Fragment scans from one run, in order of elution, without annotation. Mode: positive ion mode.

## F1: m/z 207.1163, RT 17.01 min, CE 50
[51.2051,48]; [52.2524,43]; [67.4593,45]; [70.0652,52]; [78.5729,38]; [106.4293,41]; [107.6639,45]; [110.0712,100]; [136.4611,46]

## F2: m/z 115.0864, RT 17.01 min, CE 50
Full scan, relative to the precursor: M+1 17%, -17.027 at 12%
[66.9049,4]; [70.0650,100]; [87.0911,3]; [97.0756,3]; [115.0865,17]

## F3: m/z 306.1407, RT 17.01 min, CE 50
[133.0372,8]; [150.0514,7]; [151.0848,8]; [152.0666,52]; [169.0951,16]; [178.0586,100]; [180.0613,19]; [235.1417,9]; [262.1526,10]; [280.1631,28]

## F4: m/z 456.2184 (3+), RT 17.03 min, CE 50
[163.3726,48]; [228.4017,75]; [228.4290,100]; [238.9770,53]; [250.5602,51]; [257.6651,47]; [462.8349,47]; [583.2073,62]; [762.0327,50]; [1338.3032,44]

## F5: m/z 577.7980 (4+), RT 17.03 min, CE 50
[228.4006,100]; [228.4529,49]

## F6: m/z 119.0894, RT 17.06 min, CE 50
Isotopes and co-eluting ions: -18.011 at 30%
[55.0539,38]; [72.0806,39]; [73.0840,100]; [79.9811,28]; [91.0539,38]; [107.9786,28]

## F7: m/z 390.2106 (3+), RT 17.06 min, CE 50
[228.4173,100]; [228.4636,20]; [282.8088,21]; [326.8488,21]; [394.2657,18]; [507.5639,24]; [626.4469,22]

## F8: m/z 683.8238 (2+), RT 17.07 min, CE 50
[152.2104,22]; [228.4156,100]; [238.7457,24]; [250.1567,27]; [331.2221,26]; [485.7453,34]; [570.2222,24]

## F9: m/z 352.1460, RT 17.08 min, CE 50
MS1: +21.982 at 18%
[70.0653,100]; [86.0598,68]; [124.8333,51]; [271.2575,50]

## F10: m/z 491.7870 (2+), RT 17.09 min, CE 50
[110.0715,79]; [110.5503,21]; [176.1190,22]; [197.1287,28]; [228.4017,100]; [228.4346,87]; [307.9241,25]; [331.7603,20]; [369.2175,31]; [411.7595,21]

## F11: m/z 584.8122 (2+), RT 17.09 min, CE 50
[137.6062,33]; [187.1075,40]; [228.4035,100]; [228.4343,88]; [241.4298,31]; [372.5298,35]; [584.8130,89]; [616.2686,35]

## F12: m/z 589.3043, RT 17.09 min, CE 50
[70.0652,27]; [152.0662,48]; [262.1523,24]; [280.1626,100]; [306.1445,25]

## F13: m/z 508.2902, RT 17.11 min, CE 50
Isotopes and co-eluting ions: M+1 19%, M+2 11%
[58.0653,94]; [70.0650,32]; [84.0808,45]; [161.8517,30]; [168.0687,66]; [225.1270,100]

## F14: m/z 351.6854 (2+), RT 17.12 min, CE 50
[86.4138,20]; [89.3807,19]; [151.7310,15]; [228.4241,100]; [247.6272,17]; [277.9258,17]; [678.3533,18]

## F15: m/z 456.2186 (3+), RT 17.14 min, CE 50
[150.8247,19]; [228.4060,100]; [228.4371,35]; [274.9150,24]; [538.5261,22]; [546.1203,20]; [548.6732,20]; [595.9933,19]; [863.1655,20]

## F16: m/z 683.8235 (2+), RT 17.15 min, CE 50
[143.0826,58]; [152.6075,37]; [228.4278,100]; [499.6531,45]; [573.2891,69]; [1081.7903,46]

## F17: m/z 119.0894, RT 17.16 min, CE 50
[42.0272,47]; [56.0573,42]; [73.0842,100]; [83.9134,43]; [91.0544,46]; [113.9251,38]

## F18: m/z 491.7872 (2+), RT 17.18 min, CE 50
[110.0711,48]; [129.8685,10]; [159.5261,9]; [191.3132,9]; [197.1291,11]; [228.4171,100]; [355.2225,17]; [369.2229,22]; [737.4169,15]

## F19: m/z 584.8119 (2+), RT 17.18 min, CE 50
[129.1027,21]; [159.4514,18]; [193.1868,17]; [228.4109,100]; [290.5055,16]; [311.1314,17]; [347.2226,15]; [584.8101,37]; [637.4118,16]; [1006.4955,18]

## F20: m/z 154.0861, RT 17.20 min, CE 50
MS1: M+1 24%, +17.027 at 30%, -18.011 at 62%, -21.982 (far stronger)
[42.1061,24]; [54.8059,23]; [77.2974,22]; [84.0808,22]; [95.2409,22]; [108.0807,66]; [154.0863,100]

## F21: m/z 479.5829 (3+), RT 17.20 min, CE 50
[228.4175,100]; [300.2949,20]; [450.1949,21]; [522.6842,21]; [617.3088,24]; [746.2700,23]

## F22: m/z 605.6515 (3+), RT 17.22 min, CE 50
[208.2325,10]; [228.4173,100]; [810.4254,12]

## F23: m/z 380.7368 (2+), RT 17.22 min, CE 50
[84.0806,100]; [105.3543,19]; [164.6754,20]; [223.3300,19]; [228.4056,38]; [228.4347,39]; [493.9236,22]

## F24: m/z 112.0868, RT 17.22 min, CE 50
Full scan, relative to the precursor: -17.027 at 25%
[70.0650,26]; [71.0264,23]; [95.0605,100]; [112.0871,79]

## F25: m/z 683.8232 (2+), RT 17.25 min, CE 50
[207.3739,9]; [228.4177,100]; [624.9229,10]; [735.8627,11]

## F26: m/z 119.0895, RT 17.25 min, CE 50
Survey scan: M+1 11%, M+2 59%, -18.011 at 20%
[56.0577,49]; [72.0813,49]; [73.0841,100]

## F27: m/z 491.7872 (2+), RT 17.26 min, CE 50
[110.0715,54]; [121.4721,15]; [197.1295,22]; [228.3990,44]; [228.4300,100]; [270.1485,15]; [326.5857,14]; [355.2235,22]; [366.7544,17]; [411.7650,27]

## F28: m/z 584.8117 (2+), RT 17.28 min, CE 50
[183.9862,29]; [228.4294,100]; [313.3447,28]

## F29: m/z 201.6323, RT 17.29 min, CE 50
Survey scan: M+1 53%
[45.7963,10]; [50.5665,12]; [51.2355,13]; [57.7708,12]; [60.0556,25]; [70.0651,100]

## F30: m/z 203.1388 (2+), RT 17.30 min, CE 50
[65.5366,13]; [67.5093,11]; [70.0652,16]; [84.0807,44]; [86.0965,48]; [112.1125,11]; [129.1382,12]; [132.1018,24]; [214.3591,11]; [228.4173,100]

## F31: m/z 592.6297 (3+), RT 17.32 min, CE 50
[163.9174,7]; [228.4176,100]; [640.4604,7]; [1082.7296,7]; [1124.9087,9]

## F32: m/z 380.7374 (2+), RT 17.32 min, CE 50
[84.0808,55]; [88.1911,15]; [104.3302,15]; [153.9634,14]; [194.0735,15]; [228.4174,100]; [274.0517,16]; [599.6987,17]

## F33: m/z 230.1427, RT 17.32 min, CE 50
[57.2587,5]; [58.8529,5]; [70.0650,100]; [71.0683,46]; [79.4557,5]; [104.6853,6]; [228.4158,15]

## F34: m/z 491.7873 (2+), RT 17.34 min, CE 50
[110.0716,33]; [120.2282,23]; [133.6920,23]; [166.9275,23]; [228.4039,100]; [228.4349,58]; [381.8635,23]

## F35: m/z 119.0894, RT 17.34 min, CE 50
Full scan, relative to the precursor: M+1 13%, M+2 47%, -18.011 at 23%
[44.5513,31]; [73.0842,100]; [74.8345,31]; [91.0543,31]

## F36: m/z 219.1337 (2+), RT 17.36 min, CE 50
[56.0493,16]; [60.0443,62]; [72.0807,43]; [74.0600,100]; [84.0808,27]; [86.0965,57]; [132.1021,24]; [158.4715,13]; [173.1277,16]; [228.4240,73]

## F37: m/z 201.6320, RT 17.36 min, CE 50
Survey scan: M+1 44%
[45.4906,19]; [54.3905,19]; [60.0557,40]; [70.0650,100]; [79.2183,19]; [146.1428,21]

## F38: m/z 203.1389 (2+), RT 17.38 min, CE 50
[52.4185,17]; [62.4473,16]; [75.0774,17]; [84.0806,100]; [86.0967,48]; [112.1116,26]; [132.1022,24]; [228.4071,34]; [228.4319,16]; [374.5616,15]

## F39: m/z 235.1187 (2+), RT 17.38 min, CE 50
[54.6713,17]; [60.1526,15]; [70.0652,42]; [74.9700,17]; [86.1556,22]; [110.0713,77]; [194.5033,16]; [228.4202,30]; [235.1190,100]; [301.5747,17]

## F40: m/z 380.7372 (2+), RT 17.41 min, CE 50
[84.0807,100]; [86.5194,21]; [129.1022,33]; [187.3938,20]; [194.7145,20]; [228.4225,41]; [287.1642,19]; [296.8060,21]; [341.3308,24]; [454.1706,23]

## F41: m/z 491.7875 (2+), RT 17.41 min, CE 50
[103.6568,14]; [124.8835,14]; [139.3396,15]; [226.1780,14]; [228.3976,45]; [228.4296,100]; [262.5546,15]; [310.4991,14]; [394.6804,15]

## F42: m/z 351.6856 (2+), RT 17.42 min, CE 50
[80.3481,8]; [86.0602,13]; [112.0872,8]; [140.4472,7]; [145.9272,7]; [228.4178,100]; [583.1085,9]

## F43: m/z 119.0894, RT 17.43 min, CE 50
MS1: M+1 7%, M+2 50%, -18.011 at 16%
[40.8089,32]; [56.0576,48]; [60.7431,33]; [73.0842,100]; [111.9932,34]

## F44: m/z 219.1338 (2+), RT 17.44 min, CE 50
[56.0495,15]; [60.0442,54]; [72.0808,27]; [74.0598,80]; [84.0805,100]; [86.0964,53]; [132.1012,14]; [228.4020,37]; [228.4335,18]; [318.9827,13]

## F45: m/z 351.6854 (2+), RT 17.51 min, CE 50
[86.0602,38]; [228.4273,100]; [273.1984,19]

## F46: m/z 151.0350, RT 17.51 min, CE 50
[48.0201,75]; [56.0495,100]; [66.1596,67]; [71.6891,72]; [82.0554,68]; [98.2632,60]

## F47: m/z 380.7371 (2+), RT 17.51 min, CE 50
[84.0805,100]; [92.6662,19]; [108.8946,18]; [115.1023,18]; [228.3981,43]; [228.4285,78]; [316.3813,20]; [490.2636,22]; [592.3764,21]

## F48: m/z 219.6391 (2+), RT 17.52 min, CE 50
[56.0494,4]; [60.0444,10]; [74.0600,10]; [84.0807,100]; [86.0965,9]; [129.1024,9]; [136.0760,12]; [165.0539,4]; [228.4023,6]; [228.4316,6]

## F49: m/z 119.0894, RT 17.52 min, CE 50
[41.2673,37]; [67.2169,34]; [72.0809,53]; [73.0841,100]; [91.0541,48]; [114.2308,34]

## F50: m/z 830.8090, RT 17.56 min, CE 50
[89.5669,25]; [187.2407,27]; [228.4285,100]; [304.0372,31]

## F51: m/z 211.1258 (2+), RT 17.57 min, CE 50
[70.0650,34]; [78.6668,7]; [84.0446,8]; [84.0807,100]; [98.0599,31]; [136.0763,9]; [215.0178,8]; [228.4017,33]; [228.4334,31]; [377.8796,7]

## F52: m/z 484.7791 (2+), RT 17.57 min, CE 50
[122.3363,23]; [228.4202,100]; [262.8773,23]; [291.8584,22]; [305.9212,22]; [473.5365,24]; [540.5998,27]; [757.9304,25]

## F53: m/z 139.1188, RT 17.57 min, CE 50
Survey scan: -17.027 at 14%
[51.9861,42]; [70.0652,64]; [90.9276,40]; [92.1103,100]; [139.1222,97]

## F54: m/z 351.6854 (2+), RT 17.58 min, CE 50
[82.7663,17]; [86.0599,21]; [90.9089,14]; [164.2307,14]; [228.4120,100]; [454.9129,17]

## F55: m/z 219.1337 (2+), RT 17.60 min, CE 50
[56.0495,5]; [60.0444,10]; [72.0807,8]; [74.0603,15]; [84.0807,100]; [86.0964,9]; [129.1029,6]; [136.0757,11]; [228.4011,7]; [228.4278,10]

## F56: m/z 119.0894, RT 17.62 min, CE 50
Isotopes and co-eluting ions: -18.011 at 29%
[50.1194,42]; [51.3075,44]; [70.6292,49]; [72.0810,55]; [73.0838,100]; [99.3626,44]

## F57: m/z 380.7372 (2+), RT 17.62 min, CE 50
[84.0809,32]; [107.6225,10]; [129.1028,15]; [228.4173,100]; [448.1248,11]

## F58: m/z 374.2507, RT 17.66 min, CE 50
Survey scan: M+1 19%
[70.0651,100]; [84.0811,54]; [246.1576,40]; [374.2529,34]

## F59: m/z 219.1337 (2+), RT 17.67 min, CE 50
[60.0444,15]; [72.0807,7]; [74.0600,15]; [84.0807,100]; [86.0963,17]; [136.0756,18]; [228.4127,20]; [243.7856,7]; [274.2016,8]; [283.9672,7]

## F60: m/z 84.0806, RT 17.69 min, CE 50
[56.0494,22]; [84.0807,100]

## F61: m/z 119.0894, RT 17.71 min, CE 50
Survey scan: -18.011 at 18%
[64.7904,34]; [73.0842,100]; [80.3888,31]; [101.1012,31]

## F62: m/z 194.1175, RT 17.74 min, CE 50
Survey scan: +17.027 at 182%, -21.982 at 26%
[46.9146,30]; [65.0056,30]; [107.0495,42]; [135.0444,100]

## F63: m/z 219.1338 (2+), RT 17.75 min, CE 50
[56.0495,41]; [60.0444,81]; [62.3369,19]; [72.0808,45]; [74.0598,100]; [84.0805,91]; [86.0965,62]; [173.1293,26]; [228.4230,72]; [250.9704,19]

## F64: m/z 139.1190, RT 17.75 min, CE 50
[70.0651,100]; [92.1097,77]; [112.0387,48]

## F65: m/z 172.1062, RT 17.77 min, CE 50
[80.1944,39]; [117.4079,39]; [126.1008,100]; [127.2680,43]

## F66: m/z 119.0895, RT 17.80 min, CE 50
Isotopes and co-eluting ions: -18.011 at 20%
[43.2547,31]; [48.3119,30]; [72.0807,36]; [73.0841,100]

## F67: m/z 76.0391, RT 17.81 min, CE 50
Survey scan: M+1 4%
[59.0676,63]; [76.0391,100]

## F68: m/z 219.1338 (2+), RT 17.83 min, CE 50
[56.0495,25]; [60.0444,75]; [72.0809,22]; [74.0599,100]; [84.0808,56]; [86.0964,77]; [132.1017,25]; [173.1286,25]; [228.4041,38]; [228.4328,25]

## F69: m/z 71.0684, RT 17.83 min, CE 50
[45.9927,7]; [71.0682,100]

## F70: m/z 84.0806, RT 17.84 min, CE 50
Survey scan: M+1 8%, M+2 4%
[56.0495,24]; [84.0806,100]

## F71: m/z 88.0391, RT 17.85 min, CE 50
[42.0338,100]; [70.0651,33]; [75.9367,32]; [88.0394,47]

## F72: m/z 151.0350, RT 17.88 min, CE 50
[43.6071,86]; [56.0496,100]; [70.1763,82]; [112.6217,79]; [133.2411,85]; [147.2068,96]

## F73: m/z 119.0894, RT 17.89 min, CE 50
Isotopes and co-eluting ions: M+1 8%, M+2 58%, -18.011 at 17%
[51.0031,34]; [73.0840,100]; [76.8545,28]

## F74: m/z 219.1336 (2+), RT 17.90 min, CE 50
[53.3493,15]; [60.0444,80]; [64.4204,18]; [72.0808,40]; [74.0598,100]; [84.0805,32]; [86.0964,55]; [132.1009,21]; [228.4048,31]; [228.4314,30]

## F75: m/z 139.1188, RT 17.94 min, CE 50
[70.0652,82]; [70.6202,59]; [73.3509,63]; [92.1105,100]; [103.2242,57]

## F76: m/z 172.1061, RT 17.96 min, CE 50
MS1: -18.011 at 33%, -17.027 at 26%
[100.9774,39]; [126.1010,100]; [144.8549,42]; [152.1720,37]

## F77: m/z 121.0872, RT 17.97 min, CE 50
[56.0495,27]; [74.0786,45]; [93.0690,12]; [94.0735,13]; [103.0540,17]; [104.0576,39]; [104.0711,16]; [121.0842,100]

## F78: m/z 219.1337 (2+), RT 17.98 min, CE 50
[56.0496,31]; [60.0443,77]; [72.0808,50]; [74.0598,100]; [85.0838,19]; [86.0965,84]; [132.1017,22]; [228.4022,35]; [228.4317,37]; [281.8055,21]

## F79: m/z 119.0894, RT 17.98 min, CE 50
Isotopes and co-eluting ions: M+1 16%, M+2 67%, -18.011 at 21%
[42.1336,39]; [54.2698,48]; [73.0780,35]; [73.0840,100]; [103.0546,55]

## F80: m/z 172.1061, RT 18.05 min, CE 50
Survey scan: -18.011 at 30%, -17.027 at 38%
[45.8355,41]; [48.2618,42]; [65.0177,41]; [83.1302,37]; [126.1011,100]; [141.3782,40]

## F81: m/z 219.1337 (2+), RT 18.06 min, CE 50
[56.0494,17]; [57.4935,13]; [60.0444,49]; [65.0783,14]; [72.0807,40]; [74.0599,66]; [86.0964,55]; [130.1664,14]; [142.1258,13]; [228.4173,100]

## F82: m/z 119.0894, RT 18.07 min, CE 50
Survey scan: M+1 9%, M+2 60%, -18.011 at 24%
[44.9657,52]; [54.0052,51]; [72.0806,59]; [73.0842,100]; [77.9450,55]; [93.9742,50]; [93.9855,59]

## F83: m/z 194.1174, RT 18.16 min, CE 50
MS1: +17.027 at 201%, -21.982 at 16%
[55.0847,57]; [57.6932,58]; [58.0652,69]; [60.1111,60]; [64.5221,52]; [69.5380,56]; [124.5825,61]; [135.0436,100]

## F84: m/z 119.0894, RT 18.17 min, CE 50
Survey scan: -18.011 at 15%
[58.0590,33]; [58.6686,41]; [64.5931,33]; [66.1149,33]; [73.0843,100]; [73.6355,39]; [75.8416,33]; [87.3746,34]

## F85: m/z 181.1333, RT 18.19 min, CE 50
[61.9561,34]; [70.0652,100]; [153.1384,52]; [181.1351,58]

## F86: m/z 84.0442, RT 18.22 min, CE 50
[56.0494,100]; [84.0443,58]

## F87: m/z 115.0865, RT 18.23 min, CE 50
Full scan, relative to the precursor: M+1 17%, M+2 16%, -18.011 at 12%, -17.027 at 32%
[70.0650,100]; [115.0866,5]

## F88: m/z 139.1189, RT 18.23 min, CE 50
[41.1315,64]; [56.6033,61]; [70.0652,100]; [85.1438,59]; [92.1103,95]

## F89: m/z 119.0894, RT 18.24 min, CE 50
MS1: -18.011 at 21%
[53.5106,26]; [69.0117,30]; [73.0842,100]; [100.8369,28]

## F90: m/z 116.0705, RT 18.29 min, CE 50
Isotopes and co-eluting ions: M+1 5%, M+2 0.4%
[70.0650,100]; [116.0705,22]

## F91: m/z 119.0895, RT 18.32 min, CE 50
[46.9799,31]; [47.6601,36]; [59.8347,38]; [73.0842,100]; [86.6257,35]

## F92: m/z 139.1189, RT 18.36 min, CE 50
[61.0844,50]; [70.0651,57]; [88.0453,51]; [92.1099,100]

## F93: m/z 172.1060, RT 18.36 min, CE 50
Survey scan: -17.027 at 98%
[48.8949,28]; [51.0285,29]; [94.2391,33]; [126.1010,100]; [155.3737,27]

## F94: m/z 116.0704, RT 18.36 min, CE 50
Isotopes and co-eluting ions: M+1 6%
[70.0651,100]; [116.0706,22]

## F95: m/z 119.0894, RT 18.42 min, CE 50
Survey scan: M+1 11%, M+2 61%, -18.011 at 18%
[43.4063,28]; [45.0654,32]; [50.2064,27]; [53.1248,30]; [66.5084,29]; [73.0841,100]; [84.4277,29]; [85.9595,29]; [95.4505,28]

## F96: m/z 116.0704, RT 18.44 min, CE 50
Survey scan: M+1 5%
[70.0650,100]; [116.0705,22]

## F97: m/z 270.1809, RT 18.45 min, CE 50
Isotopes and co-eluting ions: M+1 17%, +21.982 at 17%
[86.0969,100]; [112.0756,82]; [138.1292,79]; [141.1022,86]; [211.1446,90]; [225.1595,93]

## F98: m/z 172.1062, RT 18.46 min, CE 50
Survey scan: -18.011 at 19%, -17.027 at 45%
[41.4024,33]; [126.1011,100]; [152.6647,34]

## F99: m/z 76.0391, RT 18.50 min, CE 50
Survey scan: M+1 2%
[47.2758,21]; [76.0393,100]

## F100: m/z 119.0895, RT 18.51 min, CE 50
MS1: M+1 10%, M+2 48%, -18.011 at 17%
[73.0841,100]; [75.3090,30]; [94.8390,34]; [101.7963,34]; [114.5865,31]

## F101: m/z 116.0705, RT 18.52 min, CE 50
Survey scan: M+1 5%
[70.0650,100]; [116.0705,21]

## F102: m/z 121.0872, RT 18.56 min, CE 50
[56.0494,25]; [74.0785,85]; [88.9845,13]; [103.0547,13]; [104.0577,55]; [121.0844,100]

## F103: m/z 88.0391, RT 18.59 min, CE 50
[42.0338,100]; [70.0649,64]; [88.0394,93]

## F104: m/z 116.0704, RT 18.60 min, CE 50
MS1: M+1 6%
[70.0651,100]; [116.0706,23]

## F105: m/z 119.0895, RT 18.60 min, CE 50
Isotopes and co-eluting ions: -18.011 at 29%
[41.0917,56]; [72.0807,58]; [73.0840,100]; [78.4446,57]; [79.2903,63]

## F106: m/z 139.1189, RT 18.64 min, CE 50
[40.3418,37]; [46.4087,38]; [51.6929,43]; [58.9921,40]; [74.1908,38]; [92.1103,50]; [139.1228,100]

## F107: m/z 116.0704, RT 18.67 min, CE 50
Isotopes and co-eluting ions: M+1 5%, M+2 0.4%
[70.0650,100]; [116.0705,23]

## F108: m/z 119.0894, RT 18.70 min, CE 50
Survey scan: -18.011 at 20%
[40.5853,28]; [42.5146,32]; [73.0842,100]; [79.0433,34]

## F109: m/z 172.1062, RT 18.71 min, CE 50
[42.7882,30]; [76.5698,29]; [91.4048,31]; [126.1009,100]; [151.0868,30]; [167.5612,28]

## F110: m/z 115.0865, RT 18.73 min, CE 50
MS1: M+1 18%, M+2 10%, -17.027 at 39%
[40.9448,4]; [47.1861,3]; [49.3013,4]; [51.1180,4]; [55.3635,4]; [66.7993,4]; [70.0650,100]; [106.2802,4]; [115.0870,9]

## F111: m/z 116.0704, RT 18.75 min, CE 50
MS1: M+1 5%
[70.0650,100]; [116.0705,22]

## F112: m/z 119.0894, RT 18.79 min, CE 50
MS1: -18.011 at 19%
[46.2531,43]; [56.0575,54]; [73.0841,100]; [81.1635,38]

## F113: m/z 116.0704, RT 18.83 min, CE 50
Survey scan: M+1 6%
[70.0650,100]; [116.0705,23]

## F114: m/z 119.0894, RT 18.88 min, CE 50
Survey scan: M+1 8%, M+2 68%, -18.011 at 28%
[41.1249,32]; [73.0842,100]; [96.1139,36]

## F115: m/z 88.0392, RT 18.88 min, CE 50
[42.0337,100]; [88.0395,56]

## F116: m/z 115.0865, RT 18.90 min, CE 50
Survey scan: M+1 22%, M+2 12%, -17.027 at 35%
[42.9841,3]; [55.6430,3]; [70.0651,100]; [70.4705,4]; [102.6577,3]; [115.0866,8]

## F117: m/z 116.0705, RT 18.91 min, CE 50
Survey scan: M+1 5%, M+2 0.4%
[70.0650,100]; [116.0705,22]

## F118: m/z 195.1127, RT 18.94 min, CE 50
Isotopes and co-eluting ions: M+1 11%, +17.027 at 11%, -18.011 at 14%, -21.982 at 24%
[70.0650,100]; [98.0602,47]; [144.9151,17]; [195.1142,51]

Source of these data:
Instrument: Thermo Orbitrap Exploris 240
Run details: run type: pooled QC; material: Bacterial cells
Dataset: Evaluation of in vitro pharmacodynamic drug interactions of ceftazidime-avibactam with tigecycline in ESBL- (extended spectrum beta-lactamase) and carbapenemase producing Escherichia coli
